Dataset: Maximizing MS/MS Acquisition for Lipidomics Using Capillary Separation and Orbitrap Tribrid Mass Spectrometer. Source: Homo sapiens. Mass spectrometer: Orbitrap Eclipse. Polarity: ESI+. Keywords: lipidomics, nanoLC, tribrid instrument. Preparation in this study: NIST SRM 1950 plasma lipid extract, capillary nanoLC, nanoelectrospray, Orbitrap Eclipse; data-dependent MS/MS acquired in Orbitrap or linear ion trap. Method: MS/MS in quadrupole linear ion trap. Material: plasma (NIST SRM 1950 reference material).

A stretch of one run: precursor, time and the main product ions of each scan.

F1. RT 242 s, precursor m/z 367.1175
Ion m/z	56.9070	59.0190	85.0400	87.0561	101.0350	103.0090	123.1180	226.1190	226.9771	243.8940	244.7910	245.1371	263.3260	273.0630
Intensity	5.7	16.9	9.1	5.8	100.0	6.4	5.1	13.3	25.1	18.3	7.0	22.8	5.4	6.3

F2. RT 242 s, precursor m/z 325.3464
Ion m/z	57.0141	71.0171	82.9980	85.0691	86.0221	97.0951	109.0730	115.1240	123.1020	184.9980	204.9911	228.9631	237.9000	265.0460
Intensity	100.0	60.7	48.7	63.3	17.3	28.4	18.2	28.5	21.7	16.7	17.7	17.4	16.1	24.9

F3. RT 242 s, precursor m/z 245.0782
Ion m/z	54.9810	55.9710	57.0390	83.0620	84.0900	98.9940	133.0060	139.9940	144.8891	160.9620	162.9600	204.0260	216.9760	222.0450
Intensity	38.0	20.1	13.8	39.8	32.9	57.8	15.9	16.7	51.8	63.1	100.0	43.3	46.6	77.2

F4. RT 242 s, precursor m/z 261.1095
Ion m/z	54.8970	56.9570	113.1150	114.0291	123.0310	133.1311	135.1051	149.0050	159.9391	163.0911	215.2361	216.8470	218.8680	243.1911
Intensity	54.3	100.0	48.4	45.3	45.0	43.5	58.7	56.7	86.4	76.6	46.2	47.5	81.4	58.9

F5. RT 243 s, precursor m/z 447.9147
Ion m/z	72.9860	90.9940	99.0320	149.0141	170.0151	208.9530	224.8690	226.0980	265.1780	320.8480	360.9321	361.3760	361.9370	430.2710
Intensity	11.7	15.9	100.0	29.1	15.2	53.5	14.4	13.2	12.9	13.4	23.1	24.6	57.0	11.9

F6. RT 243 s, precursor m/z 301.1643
Ion m/z	56.9290	99.0411	113.0640	126.0500	133.0230	145.0310	149.1530	173.0270	210.9090	215.0331	216.0031	241.9850	254.9820	283.0661
Intensity	31.5	100.0	91.4	57.6	48.6	32.3	29.4	26.1	48.5	53.6	59.9	87.4	67.4	88.8

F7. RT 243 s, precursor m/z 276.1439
Ion m/z	54.8980	56.9300	80.8881	84.8880	99.0001	132.9451	177.2201	190.0690	204.0370	222.0241	234.2170	242.8990	252.8440	258.0580
Intensity	14.4	6.8	7.4	6.9	100.0	8.2	7.5	11.3	18.7	27.4	21.4	6.8	7.0	12.6

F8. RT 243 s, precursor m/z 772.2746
Ion m/z	148.8890	220.8650	221.8791	224.9860	238.9861	241.2450	242.1520	296.2121	354.9191	429.0720	438.7290	637.3641	678.9970	754.8890
Intensity	18.7	35.2	42.9	34.0	100.0	17.9	17.7	20.1	22.4	14.8	16.5	18.6	20.0	15.0

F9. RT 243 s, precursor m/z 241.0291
Ion m/z	54.9480	80.9910	86.0890	88.0250	113.1520	114.0461	126.0900	157.9180	159.9180	175.9500	200.2110	214.0700	216.0820	223.9381
Intensity	9.6	15.3	94.3	14.2	9.7	23.4	64.5	100.0	49.1	71.7	8.4	18.3	81.6	12.5

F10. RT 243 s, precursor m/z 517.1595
Ion m/z	73.0211	91.0380	148.9951	221.0790	224.9221	225.2540	227.1811	239.0350	295.2530	354.7780	355.1840	359.1430	381.7600	420.8260
Intensity	14.9	20.4	11.6	98.9	61.1	50.0	7.2	100.0	9.7	8.5	17.3	9.6	8.0	8.4

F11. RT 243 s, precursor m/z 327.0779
Ion m/z	98.9861	174.9361	176.9941	222.0100	239.9300
Intensity	100.0	10.2	5.0	8.1	6.3

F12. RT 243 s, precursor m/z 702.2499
Ion m/z	148.9821	220.9971	223.1360	225.0620	226.9491	240.0400	240.8410	242.1180	295.0440	299.0070	302.0191	371.1330	372.8750	492.9281
Intensity	32.2	23.5	25.8	100.0	36.5	71.6	32.4	23.4	26.6	36.2	38.8	29.8	25.5	31.2

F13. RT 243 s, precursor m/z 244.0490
Ion m/z	55.0201	72.9990	83.0601	84.9090	102.1360	102.9810	111.9980	129.8500	157.9591	159.9590	216.0591	226.0960
Intensity	88.5	26.3	100.0	22.2	5.7	4.3	6.1	5.7	6.4	29.4	9.2	12.5

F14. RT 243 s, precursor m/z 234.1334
Ion m/z	54.9560	70.9991	83.0650	84.8880	89.0560	99.0541	101.0170	111.0021	129.0381	147.0211	155.0020	173.0840	199.1341	217.1331
Intensity	13.1	7.4	13.3	5.6	10.4	8.6	17.5	49.4	11.0	8.2	54.5	89.0	7.5	100.0

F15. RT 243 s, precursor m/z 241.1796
Ion m/z	54.9730	56.9271	69.0161	83.1150	95.0510	97.0510	104.9100	110.9950	121.1070	123.0810	156.9501	196.9170	213.0141	223.1021
Intensity	53.8	100.0	90.6	55.5	55.4	62.3	43.0	42.6	52.8	43.7	43.4	68.2	46.7	69.8

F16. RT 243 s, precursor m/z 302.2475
Ion m/z	54.9570	99.0090	102.0870	141.1151	213.0520	267.0660
Intensity	7.9	100.0	6.7	5.2	10.1	5.6

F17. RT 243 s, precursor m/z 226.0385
Ion m/z	54.9001	73.0171	83.0510	84.9461	209.2110
Intensity	100.0	19.3	50.3	4.9	5.0

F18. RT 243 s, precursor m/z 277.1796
Ion m/z	56.9600	59.9310	106.0461	127.1161	150.1081	157.9991	163.0690	201.9550	204.0181	220.2190	222.2660	235.0690	236.1310	260.0020
Intensity	21.3	100.0	7.8	8.9	10.2	10.3	9.1	8.8	17.0	13.8	12.3	9.5	28.6	13.7

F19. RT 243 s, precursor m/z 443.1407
Ion m/z	57.0031	70.9591	139.1270	185.0901	203.1201
Intensity	6.1	12.5	12.1	23.9	100.0

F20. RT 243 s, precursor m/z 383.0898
Ion m/z	126.1420	175.9271	191.1261	211.1700	213.9891	216.0430	240.9160	241.9560	246.9211	259.9250	271.0490	326.8350	327.1520	365.3501
Intensity	26.2	6.1	6.7	4.1	6.8	21.7	10.3	100.0	5.8	16.5	4.7	11.9	7.1	5.0

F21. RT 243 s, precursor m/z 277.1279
Ion m/z	56.9520	99.0880	129.0751	133.0310	156.9900	159.0220	171.0301	177.0730	178.9050	183.0870	203.1031	221.0970	231.2620	235.1840
Intensity	38.7	12.2	11.4	18.4	58.4	31.8	13.8	22.4	15.0	11.3	15.6	28.4	10.9	100.0

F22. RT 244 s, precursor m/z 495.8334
Ion m/z	64.9000	85.9400	90.9171	210.2350	315.6670	331.8480	402.7780	408.7670	429.0270	429.4871	448.3850	460.8610	478.7770	479.1220
Intensity	57.9	44.1	64.8	58.4	31.0	43.9	34.9	34.8	47.1	44.5	50.5	100.0	75.8	75.5

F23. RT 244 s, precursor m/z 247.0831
Ion m/z	56.9471	69.0710	84.9890	100.0610	109.1020	115.1121	116.0870	121.0670	131.0171	163.1281	211.1650	219.0440	223.9550	229.1050
Intensity	39.1	43.9	31.5	59.2	48.5	38.1	36.9	54.8	38.4	35.4	30.6	47.7	100.0	72.0

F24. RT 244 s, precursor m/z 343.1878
Ion m/z	56.9540	73.0471	91.0180	95.1260	105.0570	123.1020	135.1300	163.0701	175.2180	202.0000	220.0121	240.1010	326.7900	327.2480
Intensity	16.2	74.7	56.0	13.1	59.2	14.3	13.1	100.0	14.0	48.6	52.5	23.3	16.2	13.5

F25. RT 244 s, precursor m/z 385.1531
Ion m/z	56.9580	71.0230	72.9551	90.9921	101.0370	111.1060	129.0421	147.0370	225.9351	226.9790	227.9620	246.9940	298.8931	354.9440
Intensity	15.3	15.4	10.3	14.9	13.5	72.9	100.0	59.1	13.5	17.1	13.8	20.8	11.5	34.1

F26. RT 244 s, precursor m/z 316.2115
Ion m/z	54.9141	56.9731	90.9381	92.0310	94.9630	98.9981	139.0550	140.0501	149.0420	149.9031	152.0170	203.1330	227.0900	260.0451
Intensity	100.0	97.2	32.2	25.0	23.9	56.6	51.0	36.6	50.5	28.7	25.4	26.1	68.0	87.2

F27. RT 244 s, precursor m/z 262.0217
Ion m/z	57.0311	99.0310	110.9401	123.1391	125.0541	142.1230	145.9070	150.0560	160.0110	188.0610	190.9041	226.0090	243.9310	244.2350
Intensity	18.8	100.0	36.8	16.9	18.8	20.4	26.0	25.6	77.2	28.0	18.9	17.9	16.8	50.5

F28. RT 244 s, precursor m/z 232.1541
Ion m/z	54.9260	95.0480	97.0311	99.0990	100.1080	101.0220	104.9900	108.9090	110.9870	146.9290	150.0920	186.0550	203.7750	204.1300
Intensity	30.3	21.4	15.3	42.6	36.3	21.3	18.4	26.7	30.0	20.8	18.2	22.7	28.5	100.0

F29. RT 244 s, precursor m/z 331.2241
Ion m/z	54.9300	69.0600	72.9251	81.1010	91.0370	96.9910	98.9871	108.0161	108.9920	116.9801	214.9470	228.8951	270.9210	313.1110
Intensity	5.1	5.3	9.7	8.6	9.0	5.7	100.0	36.6	5.9	7.4	7.6	13.5	6.8	6.7

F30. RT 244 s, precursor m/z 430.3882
Ion m/z	73.0191	91.0311	99.0340	149.0620	167.0270	203.1791	203.9050	205.2460	210.2210	225.9991	232.9461	341.9080	358.9880	359.9490
Intensity	29.2	45.2	59.1	17.2	22.7	27.3	33.1	25.8	19.5	16.8	17.2	22.5	41.7	100.0

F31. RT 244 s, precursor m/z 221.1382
Ion m/z	56.9231	73.0441	75.0151	90.9970	95.0640	105.1060	143.0101	161.1200	179.1081
Intensity	4.5	100.0	4.3	96.6	17.5	5.0	6.4	6.5	4.7

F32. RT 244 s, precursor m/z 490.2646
Ion m/z	86.0940	99.0800	161.1190	185.1651	213.0440	269.1571	309.2470	349.3650	359.2130	419.9011	422.3070	437.2290	467.2250	472.0480
Intensity	14.8	100.0	10.4	16.9	11.4	13.3	10.7	28.4	15.4	37.1	18.3	15.1	11.3	17.2

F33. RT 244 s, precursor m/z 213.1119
Ion m/z	56.9311	67.0301	68.9891	81.0481	82.9980	84.9060	94.9760	99.0581	109.0840	111.1330	139.0600	141.0500	153.1620	195.1860
Intensity	60.6	23.7	100.0	30.0	31.7	24.4	22.7	64.5	37.0	30.1	25.6	20.8	20.4	24.1

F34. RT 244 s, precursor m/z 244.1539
Ion m/z	54.9341	73.0290	83.1200	84.8811	103.0380	112.0220	129.9260	131.9840	157.8030	160.0011	188.0220	215.9561	226.0360	234.1151
Intensity	77.9	18.1	100.0	35.7	8.9	11.9	8.6	7.5	5.1	40.9	5.8	21.4	15.2	6.1

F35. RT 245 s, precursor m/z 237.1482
Ion m/z	56.9740	58.9880	81.0721	94.9971	104.9580	107.0321	109.1110	119.0340	135.0160	137.0841	158.9820	161.0460	219.1431	219.9841
Intensity	61.0	83.5	64.3	100.0	50.2	48.5	45.4	48.5	46.5	49.6	58.4	63.2	60.1	54.2

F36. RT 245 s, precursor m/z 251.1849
Ion m/z	56.9960	58.9931	60.0170	81.0250	98.9711	101.0260	149.0531	150.0781	150.9681	196.0370	224.0871	233.9680	234.7700	235.1700
Intensity	46.6	100.0	23.3	11.7	14.1	29.9	25.4	18.6	12.4	64.4	16.7	13.1	16.2	97.5

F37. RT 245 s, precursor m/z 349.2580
Ion m/z	56.9310	84.9350	99.0601	109.1220	123.0561	125.1290	147.0550	148.9020	181.1180	205.0970	215.1210	229.0480	246.9831	331.2671
Intensity	46.1	8.5	23.5	8.8	12.7	10.2	94.9	47.8	12.0	8.7	13.4	100.0	9.3	11.1

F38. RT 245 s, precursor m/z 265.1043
Ion m/z	57.0171	58.9500	81.0060	102.0661	108.9331	123.1060	134.9780	145.0331	148.9270	163.0361	173.1720	177.1001	209.0651	229.1680
Intensity	86.5	32.9	57.4	100.0	43.2	87.3	44.2	39.6	72.6	31.2	36.7	62.7	31.8	42.3

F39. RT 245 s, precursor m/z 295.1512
Ion m/z	57.0310	72.9761	91.0181	224.9680	227.0661
Intensity	7.8	18.1	23.3	100.0	13.4

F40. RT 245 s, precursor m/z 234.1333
Ion m/z	57.0350	86.0390	95.0670	101.0440	107.0660	123.0650	163.1351	175.0341	179.1021
Intensity	100.0	4.7	5.4	5.5	4.8	11.7	4.4	4.9	97.3

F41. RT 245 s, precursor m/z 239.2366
Ion m/z	57.0021	68.8830	72.9960	81.0611	89.0910	91.0511	95.0500	105.0490	109.0630	123.0920	133.0320	175.0731	193.1430	221.0980
Intensity	29.8	10.3	16.2	10.0	33.1	86.8	23.3	35.6	12.6	23.6	12.2	9.9	13.7	100.0

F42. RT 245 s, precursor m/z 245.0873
Ion m/z	54.9631	55.9020	83.0260	84.0390	84.9810	99.0230	144.9270	160.9930	162.8401	189.0110	203.9691	216.9770	222.0050	227.1871
Intensity	74.9	22.3	56.9	58.8	25.4	71.5	79.3	95.4	96.4	23.4	60.1	53.6	100.0	22.2

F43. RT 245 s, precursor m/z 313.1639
Ion m/z	54.9031	56.9310	81.0421	90.9891	91.9920	99.0751	148.9671	149.9411	225.1711
Intensity	64.3	4.2	40.1	100.0	52.7	8.6	49.1	32.4	85.4

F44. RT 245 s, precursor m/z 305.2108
Ion m/z	69.0790	81.0791	95.1060	109.0361	111.0100	120.9910	123.0970	135.1530	142.9050	164.0531	203.1260	245.2660	259.1631	287.2190
Intensity	8.6	5.2	8.1	7.5	8.8	4.0	6.2	5.9	4.3	100.0	7.2	4.8	8.4	11.7

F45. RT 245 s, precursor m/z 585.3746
Ion m/z	75.0480	102.1010	132.9280	184.1201	202.1521	221.2000	283.9010	284.3010	327.2140	436.3631	449.3160	467.2440	485.2151	585.3781
Intensity	4.9	12.0	5.2	7.8	16.7	5.7	9.4	17.4	4.5	9.2	6.5	7.1	13.1	100.0

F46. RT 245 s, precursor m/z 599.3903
Ion m/z	133.0080	149.0620	154.8040	172.1200	184.2000	215.8920	229.0630	253.0110	298.1260	376.1950	385.1280	408.2901	514.9920	563.6880
Intensity	22.9	24.3	24.2	26.4	70.2	81.5	37.5	29.9	100.0	18.7	31.0	29.0	21.5	26.3

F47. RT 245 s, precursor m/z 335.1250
Ion m/z	56.9971	81.0491	85.0130	121.1140	135.1230	136.9090	149.0381	175.2210	203.1491	219.1840	224.1910	229.1701	289.1931	317.1481
Intensity	9.9	7.7	46.5	12.1	7.4	11.2	100.0	7.7	13.9	7.1	8.4	7.6	8.2	21.0

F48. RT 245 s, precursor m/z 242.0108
Ion m/z	56.8951	86.0350	87.0480	113.9750	123.0771	126.0510	137.1310	157.9900	159.9230	175.9630	181.8100	183.9191	216.0500	224.0150
Intensity	15.1	68.5	8.2	23.6	8.2	58.2	7.4	100.0	24.4	53.2	8.6	12.9	92.5	9.7

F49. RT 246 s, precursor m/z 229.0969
Ion m/z	54.9220	57.0771	69.0590	83.0280	88.0100	100.0900	101.0230	108.0311	109.0581	110.9830	114.0540	115.0630	151.0660	211.0900
Intensity	12.7	6.3	23.7	7.1	8.5	100.0	6.1	31.1	6.2	5.0	13.1	13.6	10.1	4.9

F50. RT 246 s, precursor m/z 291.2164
Ion m/z	56.9430	59.0100	80.9120	83.0280	95.0140	99.0340	105.0450	121.0960	135.1420	160.9760	179.1510	197.0390	242.9960	273.0910
Intensity	64.6	31.5	17.9	21.7	23.0	18.9	19.0	100.0	18.4	23.1	22.0	42.3	17.4	32.4

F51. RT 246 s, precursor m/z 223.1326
Ion m/z	73.0400	91.0600	93.0320	123.0070	149.0190	176.9991
Intensity	10.0	15.8	6.9	4.2	100.0	4.7

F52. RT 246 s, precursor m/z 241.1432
Ion m/z	54.9250	57.0041	69.0900	71.0230	80.9871	82.9901	85.1170	97.1070	109.1430	125.0870	157.0311	185.0330	196.9960	223.1241
Intensity	45.8	100.0	67.4	35.5	45.1	65.6	49.2	34.1	36.8	36.4	35.1	45.0	65.8	72.4

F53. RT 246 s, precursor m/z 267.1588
Ion m/z	56.9980	68.9490	82.9750	84.9650	94.9980	97.0770	99.0520	109.0550	111.0421	123.1000	226.0260	230.9630	244.0291	249.1340
Intensity	50.1	43.7	31.5	100.0	30.7	25.4	53.0	31.6	29.8	56.4	44.3	23.2	67.2	87.1

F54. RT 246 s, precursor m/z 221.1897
Ion m/z	72.9700	91.0780	95.0790	105.0800	137.0421	143.0570	161.0740	179.0931
Intensity	95.2	100.0	19.9	4.8	4.5	5.3	8.1	4.8

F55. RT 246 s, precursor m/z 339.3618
Ion m/z	56.9011	69.0381	71.0891	83.0300	85.1071	95.1091	99.0690	122.9640	145.1110	148.9700	161.0700	245.1141	267.2010	320.9690
Intensity	100.0	96.1	49.2	48.6	47.7	52.1	30.3	20.2	24.0	51.3	22.4	21.0	19.9	23.5

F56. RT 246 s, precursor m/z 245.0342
Ion m/z	54.9480	84.0850	84.8901	99.0830	111.0490	135.0541	140.0120	144.9991	160.9240	162.9400	189.2030	204.0110	217.0150	222.0410
Intensity	69.1	59.6	21.6	100.0	21.1	20.8	25.6	64.1	59.0	93.8	32.8	81.5	40.4	93.8

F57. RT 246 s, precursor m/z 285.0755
Ion m/z	55.0480	56.9071	71.0641	85.0561	88.0741	99.0141	142.0081	143.0970	144.1070	159.8880	160.8710	215.9900	244.0140	268.9110
Intensity	38.4	42.3	29.3	47.6	55.4	100.0	82.8	98.3	98.3	76.0	26.9	38.2	33.0	55.5

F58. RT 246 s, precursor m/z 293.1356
Ion m/z	56.9551	71.0371	95.0440	97.0261	101.0270	102.1330	109.0940	123.1020	145.1100	148.9040	181.0380	202.2130	209.1220	293.1390
Intensity	12.6	5.4	13.1	4.4	100.0	4.9	11.4	20.0	6.5	13.9	5.4	7.5	11.2	42.8

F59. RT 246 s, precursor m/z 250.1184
Ion m/z	56.9190	57.8970	58.9420	79.0070	81.0620	101.0931	118.9890	134.1080	144.8150	162.0871	204.0430	222.0541	226.8711	232.0540
Intensity	51.2	41.8	34.0	33.1	96.4	88.5	53.1	37.7	47.1	70.7	100.0	81.8	35.9	69.8

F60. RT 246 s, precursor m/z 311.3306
Ion m/z	56.9590	69.0930	72.9590	84.9780	91.0480	221.0690	224.9770	239.0580
Intensity	5.5	5.7	11.3	4.4	27.0	66.2	41.6	100.0

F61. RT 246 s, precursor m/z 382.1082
Ion m/z	58.9240	86.1220	100.9960	115.0371	164.0330	241.0390	246.9970	258.9711	298.1940	322.3060	337.0451	347.3310	354.0361	364.1451
Intensity	19.9	12.3	24.3	17.2	39.4	100.0	20.4	18.6	14.4	12.9	11.6	11.4	11.7	32.5

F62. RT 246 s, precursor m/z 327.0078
Ion m/z	57.0080	73.0130	91.0150	97.1230	98.9750	123.0481	153.0601	220.9541	225.0070	227.0491	230.1321	238.0790	239.0361	310.1341
Intensity	6.7	6.0	10.2	5.7	47.3	7.2	6.1	66.4	33.6	7.2	5.4	5.8	100.0	6.4

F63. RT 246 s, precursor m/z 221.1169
Ion m/z	56.9210	72.9990	74.0330	80.9651	85.9210	86.9420	91.1001	92.0380	94.9820	96.0270	138.1460	162.0890	165.8850	204.0571
Intensity	6.8	100.0	44.0	5.2	5.5	4.6	84.7	60.3	6.3	7.6	4.5	5.2	4.4	30.8

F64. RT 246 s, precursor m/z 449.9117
Ion m/z	72.9470	74.9620	91.0641	98.9030	208.9040	211.0401	266.7530	284.8651	320.8860	354.9430	355.2920	361.8191	414.9300	433.2470
Intensity	15.9	17.0	27.6	100.0	35.4	48.0	25.6	30.1	27.4	55.1	30.9	15.8	21.8	17.9

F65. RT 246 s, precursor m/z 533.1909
Ion m/z	73.0400	90.9820	149.0861	150.0450	167.0201	221.0500	222.0920	225.0780	226.1101	238.9700	239.9461	296.0991	299.9510	463.0760
Intensity	32.3	19.9	37.4	21.5	44.8	58.8	34.2	61.0	57.5	100.0	82.1	43.2	66.7	30.6

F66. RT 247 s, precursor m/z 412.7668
Ion m/z	71.0620	83.9410	111.1451	184.9331	202.0601	212.1391	268.1770	312.8410	326.2021	331.6820	332.3410	342.8531	344.7331	395.1970
Intensity	31.9	45.2	40.8	50.9	41.7	38.4	36.8	100.0	52.1	42.4	47.4	40.7	29.8	28.8

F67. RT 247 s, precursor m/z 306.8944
Ion m/z	54.9540	57.0421	58.9460	83.0571	91.0270	99.0400	121.1170	133.0310	149.0020	163.2020	213.1201	261.2160	271.1480	289.1530
Intensity	9.8	11.0	13.4	11.2	61.9	23.0	100.0	11.9	24.7	9.7	83.0	17.2	17.3	18.0

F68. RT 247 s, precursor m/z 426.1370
Ion m/z	71.0231	98.9380	100.0780	101.1190	229.0170	268.1500	270.9120	329.9920	331.6530	346.1790	348.8391	349.2121	354.2501	393.6720
Intensity	8.2	9.5	14.1	23.9	100.0	17.5	41.7	14.6	11.1	9.5	27.7	13.8	13.5	9.1

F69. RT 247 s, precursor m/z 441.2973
Ion m/z	99.0810	352.0750
Intensity	100.0	34.1

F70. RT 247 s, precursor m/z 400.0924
Ion m/z	54.9140	56.9280	71.0560	84.0120	85.0130	88.0471	101.1070	108.9210	111.0311	129.0331	142.9540	198.9920	258.9371	300.0620
Intensity	35.7	70.0	59.8	53.0	56.5	59.8	98.1	42.7	34.5	72.2	68.9	100.0	92.7	42.0

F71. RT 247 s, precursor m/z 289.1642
Ion m/z	54.9941	57.0740	90.9600	98.9910	121.0800	133.1330	148.0181	149.0630	165.1331	177.0771	184.9580	187.0541	228.8090	270.8780
Intensity	14.4	16.9	92.1	100.0	17.5	16.8	15.8	13.0	14.1	22.2	13.7	14.6	13.7	26.2

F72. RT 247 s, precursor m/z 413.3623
Ion m/z	56.9350	68.9920	70.9100	85.0630	111.0580	128.9500	147.1260	171.1130	210.9401	256.9701	276.7880	301.1170	332.2870	395.1110
Intensity	47.9	11.6	36.7	22.5	40.6	27.7	18.7	22.0	20.9	13.6	11.2	100.0	13.0	14.5

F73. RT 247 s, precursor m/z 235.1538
Ion m/z	57.0611	80.9681	86.0630	95.1140	100.9761	109.0390	123.0711	179.1050	217.1370
Intensity	100.0	7.5	5.1	6.7	5.6	4.5	10.9	79.4	4.5

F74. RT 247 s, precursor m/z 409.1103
Ion m/z	71.0161	85.0571	86.1131	100.8630	185.0390	228.8430	230.0160	269.1800	270.9011	271.2170	272.2010	342.0160	346.0861	366.6560
Intensity	27.3	47.6	36.8	39.7	27.5	53.8	100.0	30.7	54.4	30.4	56.0	29.4	46.9	29.2

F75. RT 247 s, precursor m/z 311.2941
Ion m/z	56.9930	68.9200	71.0920	73.0331	91.0721	97.0250	100.9890	221.0531	225.0030	227.0051	239.0441
Intensity	7.3	5.9	6.6	23.1	21.7	6.1	5.3	75.5	46.0	6.1	100.0

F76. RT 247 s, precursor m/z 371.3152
Ion m/z	71.0920	72.9611	90.9861	100.9801	128.9810	146.9970	187.0180	284.9610	286.8280	287.2000	303.0290	305.0180	355.1141	356.9580
Intensity	15.2	38.6	100.0	17.8	34.3	54.8	18.5	30.1	25.8	42.9	18.5	32.3	21.1	20.7

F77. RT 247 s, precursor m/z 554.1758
Ion m/z	90.9941	168.8750	221.0000	222.0460	222.9690	224.9900	227.1991	239.1560	241.0860	301.1590	355.1080	356.8751	372.1490	372.8931
Intensity	37.7	35.8	47.2	33.0	100.0	32.3	73.8	60.8	70.1	62.6	83.7	63.0	30.2	35.7

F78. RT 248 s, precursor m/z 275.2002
Ion m/z	56.8890	83.0311	89.0180	90.9560	108.9051	149.0320	162.9811	171.0821	177.1051	201.0730	205.2390	219.1310	229.1870	257.0920
Intensity	100.0	38.1	98.2	33.4	34.7	64.9	34.2	37.8	62.0	49.8	55.6	59.0	54.8	72.2

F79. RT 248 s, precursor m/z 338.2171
Ion m/z	60.0120	70.9970	87.9610	101.1080	109.0810	110.9591	114.0461	123.0410	171.0210	196.9601	220.2480	260.0581	261.1771	320.2610
Intensity	9.9	10.8	8.8	100.0	19.6	15.5	9.7	17.5	12.0	18.1	8.4	8.9	10.1	9.2

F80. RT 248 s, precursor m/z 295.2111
Ion m/z	57.0400	73.0721	91.0260	225.0401	227.0121
Intensity	6.7	22.3	23.5	100.0	15.3

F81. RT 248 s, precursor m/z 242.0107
Ion m/z	54.9440	56.9390	68.9771	71.0170	81.0900	95.0770	97.0250	107.0950	109.0170	111.0690	114.0230	121.1271	196.9731	213.0580
Intensity	68.6	100.0	58.9	45.7	43.7	61.4	47.9	62.2	80.4	45.5	51.6	57.8	53.5	48.9

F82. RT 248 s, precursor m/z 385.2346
Ion m/z	72.9630	91.0340	99.0881	102.0790	149.0130	159.9361	167.0030	221.1020	224.9561	226.9380	239.0730	243.9480	295.0390	298.9641
Intensity	15.5	17.3	38.6	22.5	18.3	8.7	17.0	35.6	100.0	14.7	49.9	14.0	13.6	21.8

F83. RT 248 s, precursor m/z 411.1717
Ion m/z	125.0440	183.1750	207.1801	208.0911	231.1361	254.9700	273.1190	275.0800	282.1680	319.1150	326.9821	327.3040	343.0100	369.0110
Intensity	15.7	10.9	8.9	10.8	28.6	8.6	18.2	7.8	8.6	7.6	100.0	13.0	14.6	52.7

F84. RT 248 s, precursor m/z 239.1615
Ion m/z	56.9640	72.8990	89.0291	91.0710	94.9490	105.0060	119.1450	123.0280	133.0190	149.0610	150.9450	163.1000	183.1441	221.1550
Intensity	36.9	37.5	52.3	72.7	24.5	27.0	11.9	30.3	18.0	12.5	12.2	19.6	13.8	100.0

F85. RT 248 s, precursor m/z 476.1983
Ion m/z	150.9990	222.0850	222.9551	227.0571	238.9950	239.8970	240.2690	240.9910	242.1181	296.1070	297.0191	299.8771	371.1090	372.1161
Intensity	39.7	64.3	37.9	58.3	34.9	34.0	32.2	58.2	50.6	51.3	32.8	59.4	63.2	100.0

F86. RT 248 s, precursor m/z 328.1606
Ion m/z	57.0280	73.0180	91.0411	98.9260	111.1370	122.8731	152.9820	221.0020	224.9910	226.8420	233.9470	239.1380	252.0331	282.0551
Intensity	12.6	7.5	13.6	47.3	6.6	10.1	5.6	83.6	52.9	5.7	9.8	100.0	5.6	6.1

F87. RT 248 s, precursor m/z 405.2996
Ion m/z	56.9941	70.9820	149.0070	165.0700	166.9721	223.0530	224.1520	226.1490	227.0820	228.0781	240.0251	241.0741	297.0941	301.0540
Intensity	75.1	100.0	92.2	26.2	28.4	20.8	23.3	51.4	47.9	26.8	22.7	83.5	29.3	27.7

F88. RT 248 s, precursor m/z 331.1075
Ion m/z	72.9081	81.0270	91.0490	99.0130	108.0891	174.8650	176.9641	271.0670	331.1050
Intensity	6.8	6.2	4.1	100.0	29.5	4.3	7.0	8.4	37.2

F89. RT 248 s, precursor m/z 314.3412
Ion m/z	54.8970	56.9240	81.0601	91.0950	92.0281	99.0400	148.9660	149.9760	225.1091
Intensity	86.0	5.0	43.5	93.5	52.7	12.3	38.5	26.3	100.0

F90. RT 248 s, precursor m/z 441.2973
Ion m/z	98.9381	100.0840	102.1160	123.1040	143.1540	184.0921	202.1470	216.1340	217.0470	284.6931	335.3580	353.0390	391.9350	392.2670
Intensity	100.0	41.2	36.8	17.2	18.6	15.9	41.0	50.6	26.1	32.6	48.6	35.6	19.8	19.1

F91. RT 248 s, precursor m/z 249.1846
Ion m/z	56.9891	59.0020	78.9520	81.0101	84.1150	87.0310	87.9420	101.0261	105.0880	118.1400	134.0951	161.2011	204.1811	231.9680
Intensity	49.4	68.8	40.9	100.0	45.7	37.8	51.2	57.3	38.5	41.7	52.8	40.4	77.8	69.7
